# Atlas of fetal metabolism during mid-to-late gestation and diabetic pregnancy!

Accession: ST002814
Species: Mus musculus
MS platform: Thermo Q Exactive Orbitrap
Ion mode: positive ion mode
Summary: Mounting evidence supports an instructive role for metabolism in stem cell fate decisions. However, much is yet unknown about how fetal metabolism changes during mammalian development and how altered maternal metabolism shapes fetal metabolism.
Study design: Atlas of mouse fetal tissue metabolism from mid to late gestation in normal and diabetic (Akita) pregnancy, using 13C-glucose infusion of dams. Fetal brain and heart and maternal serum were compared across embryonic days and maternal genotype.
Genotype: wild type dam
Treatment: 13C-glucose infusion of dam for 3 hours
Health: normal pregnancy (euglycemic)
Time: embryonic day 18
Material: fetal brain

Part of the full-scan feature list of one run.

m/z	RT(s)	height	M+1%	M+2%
372.862	1196	6.0e3	-	-
118.100	1196	5.1e3	-	-
177.148	1196	4.9e3	-	-
200.893	1200	9.2e4	-	-
218.891	1200	3.6e4	-	-
196.878	1200	1.4e4	-	-
220.889	1200	1.2e4	-	-
244.883	1200	9.8e3	-	-
240.170	1200	5.1e3	-	-
212.062	1203	4.4e4	-	-
142.026	1203	2.9e4	-	-
156.945	1203	2.7e4	-	-
266.865	1203	2.5e4	-	-
234.869	1203	2.3e4	-	-
258.883	1203	2.1e4	-	-
212.015	1203	1.9e4	-	-
222.916	1203	1.8e4	-	-
300.840	1203	1.4e4	-	-
328.865	1203	1.3e4	-	-
211.956	1203	1.3e4	-	-
200.935	1203	1.1e4	-	-
394.844	1203	9.7e3	-	-
316.867	1203	9.4e3	-	-
228.006	1203	9.1e3	-	-
212.940	1203	8.1e3	-	-
182.948	1203	6.4e3	-	-
356.014	1203	6.2e3	-	-
209.068	1207	6.8e4	8	6
136.946	1207	2.7e4	-	-
178.902	1207	2.3e4	-	-
272.032	1207	2.3e4	-	-
146.925	1207	1.6e4	-	-
158.921	1207	1.5e4	-	-
234.922	1207	1.3e4	-	-
180.904	1207	1.1e4	-	-
235.956	1207	9.8e3	-	-
356.888	1207	9.7e3	-	-
290.917	1207	7.7e3	-	-
278.911	1207	7.7e3	-	-
244.924	1207	7.4e3	-	-
266.906	1207	7.4e3	-	-
196.937	1207	6.3e3	-	-
152.923	1207	5.6e3	-	-
181.122	1207	5.6e3	-	-
350.846	1207	5.5e3	-	-
218.041	1207	5.2e3	-	-
306.007	1207	4.7e3	-	-
322.902	1207	4.5e3	-	-
290.909	1207	4.4e3	-	-
184.919	1210	5.2e4	-	-
202.917	1210	3.6e4	12	24
242.909	1210	1.6e4	-	-
219.929	1210	1.4e4	-	-
289.933	1210	1.3e4	-	-
284.866	1210	1.2e4	-	-
250.891	1210	1.1e4	-	-
212.049	1210	1.1e4	-	-
312.899	1210	1.0e4	-	-
312.891	1210	7.2e3	-	-
392.286	1210	5.3e3	-	-
312.024	1210	5.2e3	-	-
313.932	1210	4.7e3	-	-
299.304	1210	4.2e3	-	-
400.878	1210	4.1e3	-	-
218.895	1214	2.9e4	-	-
378.871	1214	1.1e4	-	-
500.868	1214	6.6e3	-	-
438.837	1214	6.0e3	-	-
390.875	1214	5.7e3	-	-
300.893	1214	5.3e3	-	-
434.865	1214	4.9e3	-	-
118.082	1214	4.6e3	-	-
308.881	1217	8.9e3	-	-
175.118	1217	5.4e3	-	-
213.184	1217	4.5e3	-	-
143.039	1221	1.2e5	-	-
161.050	1221	5.0e3	-	-
137.024	1221	4.0e3	-	-
212.115	1224	1.8e4	-	-
262.937	1224	9.0e3	-	-
296.917	1224	5.4e3	-	-
142.051	1224	5.0e3	-	-
274.935	1224	4.9e3	-	-
116.107	1224	4.4e3	-	-
206.943	1228	1.3e4	-	-
212.067	1228	9.9e3	-	-
180.963	1228	9.5e3	-	-
189.122	1228	4.5e3	-	-
200.200	1228	4.2e3	-	-
187.143	1228	3.9e3	-	-
212.074	1231	1.7e4	-	-
164.929	1231	1.6e4	-	-
124.041	1231	1.1e4	-	-
144.042	1231	6.4e3	-	-
137.080	1231	5.5e3	-	-
218.182	1231	5.4e3	-	-
141.065	1231	5.2e3	-	-
284.195	1231	4.5e3	-	-
423.181	1235	6.9e3	-	-
212.068	1238	1.0e4	-	-
